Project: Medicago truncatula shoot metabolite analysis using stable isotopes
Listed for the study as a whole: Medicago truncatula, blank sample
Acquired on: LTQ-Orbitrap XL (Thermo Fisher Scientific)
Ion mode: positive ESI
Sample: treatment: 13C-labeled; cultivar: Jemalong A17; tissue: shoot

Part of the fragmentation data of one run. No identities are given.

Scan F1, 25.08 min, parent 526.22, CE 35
Ion m/z, I
494.26, 100
495.22, 45

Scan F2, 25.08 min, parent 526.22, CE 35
Ion m/z, I
494.25, 100
495.25, 75

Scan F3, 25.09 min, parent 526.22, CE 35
Ion m/z, I
494.39, 16
495.30, 100
496.22, 93

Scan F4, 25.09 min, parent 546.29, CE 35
Ion m/z, I
514.33, 18
515.35, 100
516.30, 50

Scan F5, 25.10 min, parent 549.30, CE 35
Ion m/z, I
515.56, 40
516.35, 100
517.26, 41

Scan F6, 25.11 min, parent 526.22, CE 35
Ion m/z, I
494.16, 100
495.19, 49

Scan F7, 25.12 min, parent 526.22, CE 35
Ion m/z, I
494.19, 100
495.22, 64

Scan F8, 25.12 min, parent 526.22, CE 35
Ion m/z, I
482.46, 4
483.48, 4
494.49, 18
495.25, 100
496.20, 67

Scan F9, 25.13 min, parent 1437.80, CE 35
Ion m/z, I
511.41, 14
577.37, 22
644.09, 37
666.62, 49
887.43, 49
889.57, 12
967.97, 28
1027.65, 13
1029.07, 69
1029.89, 100
1147.51, 24
1245.36, 8
1277.56, 15
1305.69, 5
1307.45, 7
1394.71, 16

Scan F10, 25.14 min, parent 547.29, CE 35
Ion m/z, I
515.39, 15
516.32, 100
517.26, 39

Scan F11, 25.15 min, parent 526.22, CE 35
Ion m/z, I
481.48, 5
494.21, 100
495.21, 50

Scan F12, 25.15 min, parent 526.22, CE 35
Ion m/z, I
481.40, 7
482.41, 10
494.23, 88
495.20, 100

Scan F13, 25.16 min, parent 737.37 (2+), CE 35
Ion m/z, I
321.66, 6
322.46, 5
398.16, 7
399.11, 12
400.10, 8
465.62, 20
466.61, 85
467.52, 100
468.46, 26
475.63, 15
476.52, 20
477.46, 8
571.68, 7
706.56, 6
707.42, 5
720.37, 9
721.33, 6
869.50, 5
914.50, 11
915.54, 20
916.55, 28
917.47, 22
918.58, 12
919.66, 6
1051.53, 15
1052.58, 15
1053.61, 15
1054.50, 11

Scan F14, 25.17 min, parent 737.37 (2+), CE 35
Ion m/z, I
321.26, 5
322.33, 7
398.45, 9
399.39, 12
466.10, 20
467.07, 100
468.03, 65
468.94, 13
475.57, 12
476.50, 20
477.51, 7
571.70, 6
670.51, 5
707.24, 5
721.34, 5
869.50, 5
914.67, 5
915.63, 13
916.53, 19
917.49, 23
918.53, 18
919.53, 11
1051.85, 6
1052.58, 10
1053.54, 14
1054.54, 14
1055.57, 6
1340.51, 7

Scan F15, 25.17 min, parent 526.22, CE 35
Ion m/z, I
482.38, 21
483.42, 21
494.41, 15
495.25, 92
496.23, 100

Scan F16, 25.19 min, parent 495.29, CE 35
Ion m/z, I
176.96, 82
212.02, 24
267.09, 24
268.10, 26
302.29, 35
303.11, 62
304.07, 41
319.94, 30
329.56, 44
330.29, 21
348.19, 100
349.07, 99
353.18, 29
354.26, 46
355.26, 62
356.26, 47
365.10, 57
366.00, 36
408.16, 73
409.25, 70
422.84, 23
423.99, 34
438.25, 54
439.26, 51
451.60, 26
478.39, 39
479.16, 44
480.01, 43

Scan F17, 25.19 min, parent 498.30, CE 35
Ion m/z, I
162.21, 18
176.86, 74
196.10, 25
197.01, 18
213.03, 30
214.19, 25
269.08, 20
303.06, 23
304.04, 57
305.09, 64
320.29, 17
321.18, 29
330.42, 18
331.20, 26
338.20, 25
349.05, 69
350.04, 100
356.28, 27
357.27, 31
366.05, 31
367.07, 54
409.18, 34
410.19, 97
423.95, 20
424.91, 22
440.50, 45
480.26, 76
481.09, 23

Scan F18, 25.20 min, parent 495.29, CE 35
Ion m/z, I
176.86, 56
212.11, 13
266.02, 14
267.15, 15
300.96, 12
302.03, 34
303.07, 27
318.00, 14
319.05, 14
320.03, 12
336.20, 12
347.00, 42
348.08, 74
353.19, 49
354.24, 100
355.32, 57
365.09, 21
406.67, 13
407.29, 29
408.34, 55
423.02, 14
437.22, 18
438.35, 26
450.36, 22
451.37, 32
464.11, 18
477.41, 31
478.57, 55

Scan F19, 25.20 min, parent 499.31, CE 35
Ion m/z, I
162.15, 21
176.84, 59
196.14, 21
197.23, 28
214.05, 39
232.13, 18
269.00, 23
270.15, 16
304.13, 30
305.07, 54
306.16, 31
320.92, 20
322.88, 19
331.20, 18
331.97, 20
339.27, 26
350.10, 76
351.07, 73
357.26, 17
367.14, 46
368.12, 72
410.07, 66
411.12, 72
425.01, 22
440.56, 26
441.35, 100
480.22, 20
481.10, 60

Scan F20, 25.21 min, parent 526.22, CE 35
Ion m/z, I
349.18, 4
394.13, 4
480.32, 7
481.41, 13
494.18, 100

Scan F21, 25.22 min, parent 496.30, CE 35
Ion m/z, I
161.09, 23
176.88, 95
196.07, 28
197.16, 38
213.07, 31
268.06, 24
303.35, 33
304.16, 57
305.05, 38
320.11, 24
322.05, 23
330.59, 24
331.45, 21
332.17, 22
338.23, 22
348.94, 100
350.09, 66
351.14, 27
366.20, 56
367.15, 45
409.15, 58
410.32, 75
439.42, 48
440.41, 42
441.35, 38
453.27, 23
479.53, 53
480.56, 34

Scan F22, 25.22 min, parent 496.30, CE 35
Ion m/z, I
176.80, 100
195.17, 17
196.20, 21
211.88, 17
213.05, 21
268.08, 25
302.24, 21
303.13, 56
304.11, 46
320.10, 17
329.45, 17
330.30, 18
331.12, 17
337.24, 20
348.12, 69
349.08, 98
356.24, 17
365.03, 20
366.03, 39
408.36, 50
409.28, 79
423.15, 23
438.25, 18
439.35, 37
452.36, 25
478.33, 21
479.35, 61
480.09, 25

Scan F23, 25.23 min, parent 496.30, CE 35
Ion m/z, I
176.81, 80
212.20, 31
267.14, 39
296.28, 20
301.07, 31
302.06, 52
303.05, 49
329.92, 26
336.22, 25
346.35, 23
347.10, 50
348.07, 100
353.21, 19
354.18, 54
355.30, 32
364.12, 34
365.01, 50
407.20, 46
408.30, 75
421.80, 19
437.24, 25
438.33, 50
450.34, 22
451.38, 56
464.13, 32
477.17, 33
478.14, 50
479.02, 37

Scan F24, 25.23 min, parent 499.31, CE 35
Ion m/z, I
162.16, 25
176.87, 85
197.12, 40
213.02, 25
214.06, 37
269.12, 35
289.04, 21
296.08, 30
297.18, 37
304.02, 35
305.03, 77
306.09, 30
321.05, 33
332.08, 26
333.08, 27
349.25, 30
350.10, 92
351.13, 82
366.38, 21
367.14, 48
368.03, 55
410.19, 70
411.23, 83
424.78, 32
440.42, 53
441.28, 100
480.43, 65
481.35, 73

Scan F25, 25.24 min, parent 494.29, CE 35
Ion m/z, I
162.14, 11
176.14, 11
176.91, 50
197.10, 12
214.08, 19
229.09, 11
264.57, 14
265.20, 14
299.80, 36
301.01, 46
316.97, 21
318.78, 19
327.39, 11
328.21, 15
334.14, 17
345.07, 28
346.08, 100
353.25, 53
362.12, 26
363.11, 23
405.17, 14
406.27, 64
420.77, 24
435.57, 11
436.28, 36
449.46, 15
476.16, 26
476.95, 24

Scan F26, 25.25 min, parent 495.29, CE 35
Ion m/z, I
176.82, 100
195.26, 20
196.25, 20
211.96, 19
267.12, 24
268.11, 19
301.88, 22
303.05, 53
304.03, 37
318.95, 25
320.02, 22
329.67, 22
331.06, 25
348.14, 65
349.03, 72
364.43, 20
365.18, 48
366.01, 32
367.10, 19
408.13, 58
409.18, 63
422.67, 20
423.78, 21
438.33, 42
439.47, 26
478.38, 40
479.30, 24
480.16, 21

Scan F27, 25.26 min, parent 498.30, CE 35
Ion m/z, I
176.86, 88
196.26, 21
213.08, 27
214.03, 20
268.23, 25
269.16, 20
295.18, 25
296.06, 37
297.22, 30
303.36, 23
304.11, 50
305.13, 49
320.06, 21
331.25, 24
338.25, 22
349.06, 72
350.08, 100
366.09, 27
367.12, 36
409.18, 44
410.29, 87
424.93, 21
440.37, 47
452.36, 21
453.49, 43
466.30, 27
479.51, 34
480.44, 62

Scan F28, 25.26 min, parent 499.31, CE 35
Ion m/z, I
176.88, 71
196.14, 22
197.06, 26
214.04, 28
269.21, 30
295.16, 26
296.19, 71
297.21, 65
298.24, 37
304.02, 38
305.07, 51
306.15, 27
331.72, 51
350.03, 87
351.13, 42
367.29, 67
368.23, 42
410.15, 84
411.23, 67
424.92, 24
440.41, 30
441.40, 100
453.32, 37
454.27, 35
466.22, 35
467.27, 27
480.39, 46
481.28, 68

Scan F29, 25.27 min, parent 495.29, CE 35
Ion m/z, I
176.83, 74
267.09, 23
294.18, 21
295.26, 41
296.17, 47
297.10, 47
298.23, 21
302.22, 60
303.14, 43
319.01, 25
329.21, 23
336.13, 24
346.95, 81
348.08, 100
353.14, 24
354.18, 53
355.25, 42
364.14, 40
365.16, 38
407.21, 36
408.22, 90
438.42, 52
450.37, 58
451.39, 86
464.20, 93
477.28, 52
478.12, 65
478.86, 50

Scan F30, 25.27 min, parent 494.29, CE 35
Ion m/z, I
176.81, 60
197.09, 18
294.19, 17
295.22, 30
296.18, 34
297.23, 30
298.31, 24
300.08, 25
301.13, 28
317.05, 16
327.28, 17
328.21, 19
334.17, 18
345.27, 31
346.11, 79
353.29, 100
362.17, 18
363.13, 23
404.88, 16
406.08, 63
420.94, 19
436.39, 33
448.42, 18
449.28, 52
450.37, 16
475.30, 26
476.28, 40
477.01, 15

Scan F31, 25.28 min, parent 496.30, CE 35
Ion m/z, I
176.84, 77
196.13, 28
213.10, 25
295.21, 42
296.18, 72
297.14, 62
298.16, 27
304.10, 51
305.04, 33
331.19, 25
349.02, 100
350.13, 79
366.11, 49
367.05, 47
409.20, 50
410.29, 73
424.95, 25
439.38, 32
440.37, 36
452.45, 62
453.36, 49
454.46, 58
465.31, 30
466.32, 30
467.28, 28
479.57, 53
480.28, 36
481.25, 37

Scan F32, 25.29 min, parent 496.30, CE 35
Ion m/z, I
176.88, 32
268.17, 13
294.15, 14
295.14, 34
296.19, 45
297.27, 30
298.22, 16
303.03, 15
304.12, 18
319.98, 12
348.26, 28
349.15, 32
355.23, 10
356.29, 14
364.89, 10
366.14, 12
408.26, 24
409.18, 41
424.03, 11
439.29, 19
451.30, 51
452.38, 100
453.44, 23
464.21, 14
465.34, 49
478.33, 25
479.30, 45
480.28, 16

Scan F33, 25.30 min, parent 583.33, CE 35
Ion m/z, I
327.59, 9
328.26, 65
329.22, 100
330.30, 61
331.31, 21
417.03, 5
425.11, 6
484.40, 10
485.49, 8
494.11, 5
511.95, 4
529.32, 32
530.14, 5
540.38, 100
541.41, 47
567.44, 32
568.22, 9
575.94, 5

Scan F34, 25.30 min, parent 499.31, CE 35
Ion m/z, I
162.21, 6
177.09, 13
197.11, 6
214.16, 11
295.17, 20
296.14, 45
297.21, 47
298.28, 21
305.09, 10
306.05, 13
332.38, 7
339.33, 9
350.00, 16
351.19, 21
357.37, 9
358.33, 8
367.25, 11
368.23, 21
410.34, 16
411.27, 29
441.35, 29
453.36, 37
454.41, 100
455.39, 7
466.55, 7
467.23, 41
480.44, 15
481.38, 47

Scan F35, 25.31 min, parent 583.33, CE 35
Ion m/z, I
327.20, 60
328.26, 96
329.21, 100
330.26, 27
331.20, 6
332.45, 5
379.34, 4
480.88, 6
484.47, 5
495.75, 6
496.52, 4
510.87, 7
528.32, 25
538.27, 5
539.38, 81
540.47, 61
548.41, 4
551.35, 8
566.31, 29
567.31, 13
568.65, 5

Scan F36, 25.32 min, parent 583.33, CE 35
Ion m/z, I
327.31, 9
328.26, 23
329.24, 30
330.27, 16
331.32, 5
359.88, 4
415.34, 7
416.09, 12
417.04, 10
493.02, 6
510.91, 46
512.02, 27
539.41, 7
540.37, 8
541.36, 12
542.46, 5
566.19, 26
566.95, 100
567.90, 39

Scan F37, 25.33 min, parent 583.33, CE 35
Ion m/z, I
326.59, 6
327.27, 46
328.19, 92
329.20, 100
330.26, 31
331.27, 8
379.27, 7
406.46, 8
424.59, 4
481.30, 5
483.43, 6
486.03, 5
487.00, 5
495.03, 6
496.30, 7
510.96, 12
528.36, 21
539.41, 71
540.40, 56
552.16, 4
566.28, 30
567.20, 14
574.79, 4

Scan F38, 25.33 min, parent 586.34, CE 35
Ion m/z, I
289.31, 7
329.26, 77
330.29, 81
331.31, 36
332.42, 6
426.32, 7
485.39, 10
486.48, 5
498.39, 5
512.75, 5
529.31, 8
530.28, 41
540.55, 23
541.41, 100
542.40, 61
554.27, 7
568.44, 21

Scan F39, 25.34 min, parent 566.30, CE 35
Ion m/z, I
309.68, 8
311.09, 10
315.18, 100
316.21, 78
317.25, 50
318.28, 21
358.79, 6
361.22, 8
382.70, 7
388.11, 7
401.39, 13
414.21, 6
416.23, 9
475.37, 9
506.52, 7
511.86, 6
522.25, 11
523.41, 38
524.41, 7
531.42, 10
532.40, 10
535.32, 85
536.23, 81
539.91, 8
549.87, 26
550.53, 70
551.68, 17
559.20, 11

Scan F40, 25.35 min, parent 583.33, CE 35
Ion m/z, I
266.96, 4
326.36, 58
327.29, 85
328.24, 100
329.18, 54
330.37, 10
412.84, 7
476.13, 4
481.19, 42
482.18, 11
486.10, 15
486.82, 6
495.13, 17
496.47, 5
497.46, 6
510.28, 5
520.57, 4
527.34, 38
528.14, 6
538.30, 48
539.46, 40
541.07, 5
547.28, 5
550.41, 5
565.30, 20
566.21, 6

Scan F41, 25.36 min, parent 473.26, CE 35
Ion m/z, I
157.15, 5
158.14, 5
159.16, 7
173.15, 7
174.23, 9
175.29, 5
200.35, 5
201.24, 6
202.32, 5
217.27, 17
218.27, 54
219.31, 100
220.25, 75
221.16, 30
222.17, 6
438.16, 4
455.49, 4
456.25, 11
457.22, 8

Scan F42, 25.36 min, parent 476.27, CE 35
Ion m/z, I
159.18, 6
160.16, 5
174.21, 9
175.30, 8
202.29, 4
203.31, 4
219.25, 53
220.23, 100
221.24, 60
222.22, 11
440.23, 6
458.16, 9

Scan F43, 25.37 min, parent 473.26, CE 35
Ion m/z, I
156.18, 4
157.16, 5
158.14, 5
159.19, 4
172.17, 6
173.20, 10
174.19, 8
201.22, 5
202.27, 5
216.27, 5
217.27, 37
218.23, 84
219.21, 100
220.31, 48
221.25, 12
438.29, 5
455.27, 6
456.16, 8

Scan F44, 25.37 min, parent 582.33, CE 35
Ion m/z, I
326.65, 11
327.31, 58
328.23, 100
329.18, 78
330.30, 41
331.30, 7
386.43, 5
414.72, 10
415.92, 5
422.51, 14
480.99, 8
482.38, 4
483.36, 6
486.69, 15
493.28, 5
496.15, 5
510.13, 7
510.92, 8
522.94, 6
528.32, 29
539.32, 48
540.33, 28
548.36, 4
552.34, 8
566.44, 43
567.30, 10

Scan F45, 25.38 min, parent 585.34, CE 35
Ion m/z, I
328.27, 79
329.27, 100
330.27, 62
331.29, 15
415.74, 4
416.59, 6
484.29, 5
495.71, 5
496.99, 5
511.44, 8
512.09, 14
529.35, 27
539.54, 9
540.41, 51
541.35, 30
553.44, 7
566.41, 5
567.69, 59

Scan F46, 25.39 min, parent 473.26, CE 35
Ion m/z, I
157.20, 4
158.20, 7
159.19, 5
173.16, 9
174.29, 9
175.26, 6
200.18, 7
201.18, 14
202.25, 10
203.20, 6
217.24, 17
218.28, 60
219.20, 100
220.23, 79
221.24, 29
438.15, 10
439.14, 12
455.59, 11
456.23, 33
457.10, 32

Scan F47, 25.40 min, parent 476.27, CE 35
Ion m/z, I
158.24, 6
159.20, 6
160.16, 6
174.17, 9
175.22, 8
201.12, 4
202.26, 7
203.23, 7
219.28, 62
220.24, 100
221.23, 63
222.20, 11
440.17, 8
457.59, 6
458.22, 29

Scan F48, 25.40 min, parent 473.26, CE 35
Ion m/z, I
158.15, 6
159.15, 6
172.16, 7
173.22, 11
174.25, 10
200.18, 4
201.34, 9
202.34, 4
217.23, 29
218.22, 91
219.23, 100
220.23, 59
221.35, 16
438.18, 10
455.53, 10
456.22, 19

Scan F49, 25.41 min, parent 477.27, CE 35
Ion m/z, I
158.25, 4
159.17, 5
160.23, 5
174.18, 7
175.19, 12
176.25, 4
202.16, 9
203.19, 10
219.42, 8
220.22, 80
221.29, 100
222.26, 26
441.17, 13
459.07, 40

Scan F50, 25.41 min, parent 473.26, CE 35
Ion m/z, I
156.11, 5
157.16, 6
158.19, 6
159.32, 6
172.15, 11
173.25, 9
174.11, 6
199.18, 9
200.26, 9
201.22, 8
203.37, 6
216.19, 14
217.23, 63
218.24, 100
219.25, 87
220.21, 26
221.10, 5
393.40, 7
409.36, 5
419.38, 4
427.34, 9
428.26, 5
437.17, 26
455.10, 67

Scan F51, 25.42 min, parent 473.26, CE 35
Ion m/z, I
141.11, 5
173.19, 5
174.22, 5
199.21, 6
200.21, 15
201.22, 23
202.26, 19
203.27, 8
217.07, 16
218.30, 42
219.23, 74
220.23, 48
221.21, 17
420.19, 4
421.16, 4
438.17, 30
439.15, 23
455.14, 16
456.14, 100
457.13, 84
